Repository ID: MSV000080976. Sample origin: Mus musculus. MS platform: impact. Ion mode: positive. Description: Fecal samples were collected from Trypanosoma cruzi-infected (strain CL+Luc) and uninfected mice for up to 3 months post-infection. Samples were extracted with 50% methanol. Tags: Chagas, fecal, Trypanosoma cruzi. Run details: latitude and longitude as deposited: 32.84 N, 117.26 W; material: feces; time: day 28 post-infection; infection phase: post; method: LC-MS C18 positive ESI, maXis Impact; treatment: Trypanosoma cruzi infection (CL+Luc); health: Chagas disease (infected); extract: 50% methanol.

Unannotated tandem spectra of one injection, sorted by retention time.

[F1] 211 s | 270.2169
strong (>30%): 252.1993 220.1741
medium (5-30%): 238.1818 105.0730 108.0860 96.0861 110.0764 107.0535 135.1225 253.1989 107.0886 119.0894 145.1064 110.1021 169.1030 109.0695 135.0849 190.0367 131.0890 93.0762 143.0891 171.0971 121.1055 134.1104 130.0699 122.0994

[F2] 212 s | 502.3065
strong (>30%): 236.1315
medium (5-30%): 137.0638 307.2055 306.2208 235.1472 237.1344 324.2315 485.2676 250.1463 72.0860 253.1570
weak (<5%): 179.0746

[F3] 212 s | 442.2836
strong (>30%): 206.1208 147.0478
medium (5-30%): 294.2206 277.1953 204.1052 207.1242 440.2570 107.0532 357.1830 205.1373 425.2467 220.1363 276.2103 305.1884 223.1465 72.0857 274.1925 203.1203 187.1483 149.0623 278.1968 295.2237 201.0577
weak (<5%): 119.0527 323.0951 205.1087 148.0528 146.1005

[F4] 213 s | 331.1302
strong (>30%): 149.0638 152.0751 123.0480 161.0636
medium (5-30%): 170.0848 295.1000 165.0583 121.0699 259.1171 150.0672 124.0812
weak (<5%): 277.0880 153.0785 249.0948 225.0942 162.0675 124.0508 280.0766

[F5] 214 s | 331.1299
strong (>30%): 149.0631 152.0748 161.0640 123.0478
medium (5-30%): 170.0845 295.0994 153.0774 165.0575 121.0683 150.0669 259.1180 124.0797 110.0650 177.0585
weak (<5%): 249.0924 119.0888 142.0894 162.0684 280.0763 137.0638 171.0865

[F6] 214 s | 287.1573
strong (>30%): 215.1287
medium (5-30%): 156.0165 108.0487 158.0646 92.0540 285.1613 216.1299 84.0864 243.1530 144.0845 133.1053
weak (<5%): 130.0702 95.0893 159.0956 213.1105 100.0809

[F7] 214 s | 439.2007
strong (>30%): 147.0478 323.0940 204.1055 206.1207 201.0578 292.2047
medium (5-30%): 291.0677 256.0631 422.1619 275.1778 324.0975 277.1926 297.1151 294.2191 205.1090 293.2083 265.0873 357.1845 394.1672 148.0507 132.0692 423.1671 221.1316 296.1081 203.1215 119.0528 298.1138 202.0621

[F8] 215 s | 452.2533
strong (>30%): 146.0847 100.0801
medium (5-30%): 259.1674 156.0686 86.1008 147.0877 213.1630 241.1577

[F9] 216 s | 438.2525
strong (>30%): 147.0475 204.1051 292.2043
medium (5-30%): 323.0927 201.0579 275.1776 422.1615 205.1077 363.2003 291.0667 293.2079 148.0509 436.2240 221.1314 206.1200 119.0531 256.0628 120.0842 274.1937 265.0885
weak (<5%): 348.1206 203.1212

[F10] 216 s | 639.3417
strong (>30%): 263.1419 313.1786 295.1671 236.1156 116.0745 331.1886 218.1051 323.1617
medium (5-30%): 341.1724 265.1557 120.0846 349.1979 470.2268 359.1823 440.2197 264.1437 251.1411 279.1372 293.1530 314.1805 377.1943 297.1461 187.1470 269.1530 488.2407 215.1419 555.2808 585.2925

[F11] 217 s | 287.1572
strong (>30%): 215.1284
medium (5-30%): 216.1323 158.0636

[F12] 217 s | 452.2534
strong (>30%): 146.0850 100.0803
medium (5-30%): 259.1684 86.1010 156.0701 147.0869 213.1623
weak (<5%): 241.1590 450.1552

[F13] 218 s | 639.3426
strong (>30%): 236.1157 263.1424 349.1991 313.1781 116.0747 377.1931
medium (5-30%): 331.1899 295.1682 323.1618 341.1744 120.0848 359.1837 265.1569 218.1047 293.1526 237.1194 264.1454 524.2635 350.2006 251.1419 470.2318 279.1361 440.2201 215.1415 314.1821 269.1523 297.1485 200.0947

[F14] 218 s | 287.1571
strong (>30%): 215.1285
medium (5-30%): 216.1331
weak (<5%): 285.1644

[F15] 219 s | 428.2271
strong (>30%): 110.0754 217.1369 245.1320 86.1012
medium (5-30%): 232.0785 120.0842 208.1114 101.0750 84.0491 209.0930 233.1671 70.0706 358.2138 154.0653 217.1026 218.1414 329.1306 171.0271 355.1819 246.1350 345.1589 111.0783 183.1168 121.0458 181.1025 215.0534 181.0664 373.1896

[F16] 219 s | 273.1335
strong (>30%): 162.0591
medium (5-30%): 84.0852 201.0602 107.0517 133.0676 119.0916 112.1179 148.0805 243.1152 133.1071 202.0589 93.0723 110.0770 130.0872
weak (<5%): 109.1072 117.0748 86.1028 134.0656 137.0619 115.0585 131.0868 189.1318 111.0489

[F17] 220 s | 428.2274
strong (>30%): 110.0753 217.1370 245.1314 86.1007 273.1267 232.0792 120.0853
medium (5-30%): 101.0750 70.0707 216.1263 208.1104 218.1376 121.0466 255.1167 154.0659 217.1056 83.0655 181.1005 246.1359 209.0952 84.0493 345.1609 215.0520 358.2149 189.1085 329.1313 356.1606 111.0783

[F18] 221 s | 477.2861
strong (>30%): 187.1477 120.0848 263.1420 215.1425
medium (5-30%): 116.0745 188.1507 86.1016 264.1450
weak (<5%): 354.2303 142.1266 121.0880

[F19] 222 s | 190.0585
strong (>30%): 144.0483 162.0589 116.0536
medium (5-30%): 89.0430 163.0621 145.0514
weak (<5%): 117.0564

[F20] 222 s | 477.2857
strong (>30%): 187.1476 120.0850 116.0746 263.1422
medium (5-30%): 215.1421 188.1505 86.1012 264.1443 142.1265
weak (<5%): 121.0888

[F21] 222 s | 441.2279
strong (>30%): 225.0939 157.1131 285.1152 267.1056 98.0645
medium (5-30%): 115.0914 251.1407 323.0941 226.0968 233.0936 206.1216 140.0860 286.1179 280.1205 283.0993 97.0803 201.0584 265.0851 223.0774 311.0969 268.1108 120.0844 114.1061 116.0758 293.0833 439.1895 126.0580 137.0635

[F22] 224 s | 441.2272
strong (>30%): 422.1625 137.0637 201.0585 323.0940 439.1890
medium (5-30%): 229.1566 423.1669 178.0901 380.1157 244.0647 280.1205 225.0952 120.0488 256.0627 265.0859 98.0650 206.1206 351.0876 325.1093 132.0852 297.1141 72.0866 291.0699 297.1840 377.1414 86.1014 368.1142 324.0983

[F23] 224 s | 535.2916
strong (>30%): 245.1527 263.1416 132.0692 533.2626 116.0750 273.1472 120.0853
medium (5-30%): 225.1645 86.1009 253.1564 246.1537 264.1459 375.1465 167.0737 385.1324 357.1344 114.1062 86.0657 243.1737 130.0894 227.1411 206.1206 112.0803 435.2856 226.1657 131.1331 180.1073
weak (<5%): 274.1469

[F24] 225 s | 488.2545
strong (>30%): 166.0537
medium (5-30%): 138.0587 122.0644 295.1681 167.0569 126.0593 108.0489 170.1209
weak (<5%): 120.0855

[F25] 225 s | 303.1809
strong (>30%): 180.1059
medium (5-30%): 124.0790 133.0683 107.0522 138.0944 181.1111 105.0747 145.1057 84.0862 107.0906 157.1048 110.0751 162.0946 120.0853 121.0676 147.1174 257.1686 184.1156 160.0777 121.0926 163.1202 96.0855 134.0866 159.0899 95.0885 162.0584
weak (<5%): 301.0754 173.1045

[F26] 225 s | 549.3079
strong (>30%): 146.0852 259.1686 263.1421 287.1629
medium (5-30%): 116.0750 120.0847 239.1790 260.1710 100.0805 264.1438 86.1010 147.0893 288.1649 434.2342 241.1596
weak (<5%): 267.1728

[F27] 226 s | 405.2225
strong (>30%): 333.1911
medium (5-30%): 402.2675 334.1928 403.2681 188.0733 161.0640 202.0886 384.2568
weak (<5%): 110.0763 403.2308 149.0609 167.0392

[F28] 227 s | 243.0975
strong (>30%): 172.0907 198.0696 216.0803
medium (5-30%): 170.0742 145.0793 200.0854 130.0697 173.0934 157.0671 199.0727 103.0583
weak (<5%): 217.0811 190.1009

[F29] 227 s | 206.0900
strong (>30%): 146.0640 128.0535
medium (5-30%): 132.0479 147.0666
weak (<5%): 118.0689

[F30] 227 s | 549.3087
strong (>30%): 146.0851 259.1684 263.1421 287.1635
medium (5-30%): 116.0744 120.0847 100.0801 260.1718 147.0881 239.1788 264.1453 288.1672
weak (<5%): 241.1569 86.1005 434.2304
